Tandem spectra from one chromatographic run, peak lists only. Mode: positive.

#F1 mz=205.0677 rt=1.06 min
strong (>30%): 205.067
medium (5-30%): 159.015 203.052
weak (<5%): 129.030 136.038 136.104 141.956 145.187 149.064 149.911 151.958 154.053 167.923 177.955 183.035 186.085 193.981 203.117

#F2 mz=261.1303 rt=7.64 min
strong (>30%): 261.132
medium (5-30%): 52.948 117.063 133.943 147.849 156.972 159.860 180.949 195.108 201.871 207.148 227.061 235.909 238.997 243.228 259.110
weak (<5%): 237.958 246.167

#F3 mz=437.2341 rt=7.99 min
strong (>30%): 437.235
medium (5-30%): 168.931 226.084 301.299 339.409 350.849 357.348 361.376 367.276 373.850 375.823 413.481
weak (<5%): 212.989 258.819 268.100 281.942 347.924 417.253

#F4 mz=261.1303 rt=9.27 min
strong (>30%): 261.130
medium (5-30%): 86.068 162.942 205.866 218.959
weak (<5%): 113.056 117.878 135.109 174.935 180.010 219.162 219.878 229.915 232.898 235.884 245.964 257.978 258.147

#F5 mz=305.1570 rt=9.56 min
strong (>30%): 305.157
medium (5-30%): 158.136 216.926 218.874 219.133 220.925 222.072 233.942 236.901 252.092 255.892 262.993 273.061 281.917 283.975 284.955 286.931 303.213

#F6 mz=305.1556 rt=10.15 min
strong (>30%): 305.156
medium (5-30%): 245.892 262.861 263.908
weak (<5%): 115.847 179.888 191.114 212.243 219.899 237.875 246.798 251.921 273.238 276.932 281.935 285.869 286.226 303.122

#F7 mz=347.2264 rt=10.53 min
strong (>30%): 347.231
medium (5-30%): 97.040 136.069 140.075 154.132 215.016 263.913 268.955 270.004 293.900 297.133 298.892 300.012 303.868 307.906 308.870 325.881 345.128

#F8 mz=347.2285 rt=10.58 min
strong (>30%): 347.230
medium (5-30%): 115.963 134.873 174.078 177.962 191.009 208.971 216.237 233.767 298.809 326.896 327.096 331.202
weak (<5%): 110.874 215.100 269.921 281.888 303.964

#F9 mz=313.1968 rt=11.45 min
strong (>30%): 313.199
medium (5-30%): 129.970 191.940 211.994 230.882 237.875 250.908 257.978 273.899 275.212 275.892 301.994 309.700 310.937 311.067 311.130 311.275 311.334

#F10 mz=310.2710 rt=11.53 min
strong (>30%): 310.268
medium (5-30%): 119.946 123.829 131.013 134.956 215.103 230.764 247.148 249.849 271.148 271.260 273.023 285.845 291.142 291.199
weak (<5%): 161.049 308.158

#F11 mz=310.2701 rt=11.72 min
strong (>30%): 310.271
medium (5-30%): 113.073 117.093 152.065 173.035 240.861 243.193 243.917 245.115 248.018 257.108 270.723 288.100 302.259 308.154
weak (<5%): 90.892 308.237

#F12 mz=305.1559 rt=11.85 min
strong (>30%): 305.155
medium (5-30%): 115.043 122.082 144.890 147.119 160.911 199.933 245.886 246.074 250.315 253.908 256.260 257.270 258.863 263.914 280.876 281.905 283.803

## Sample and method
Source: Peltigera hymenina (lichen)
MS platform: maXis
Preparation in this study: Lichen surface scraped with a needle, extracted with organic solvent (50:50 acetonitrile/water), analysed by UHPLC on a C18 column with Maxis Q-TOF, positive ESI, data-dependent MS/MS.
Study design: Surface scrapes from 110 spots of a single Peltigera lichen piece were extracted and analysed by LC-MS/MS to map small molecules and assign them to the microbial producers. The runs are spatial samples of one specimen, with no treatment groups.
Material: lichen surface scrape
Method: UHPLC C18, Maxis Q-TOF, positive ESI
Extract: 50:50 acetonitrile/water
Title: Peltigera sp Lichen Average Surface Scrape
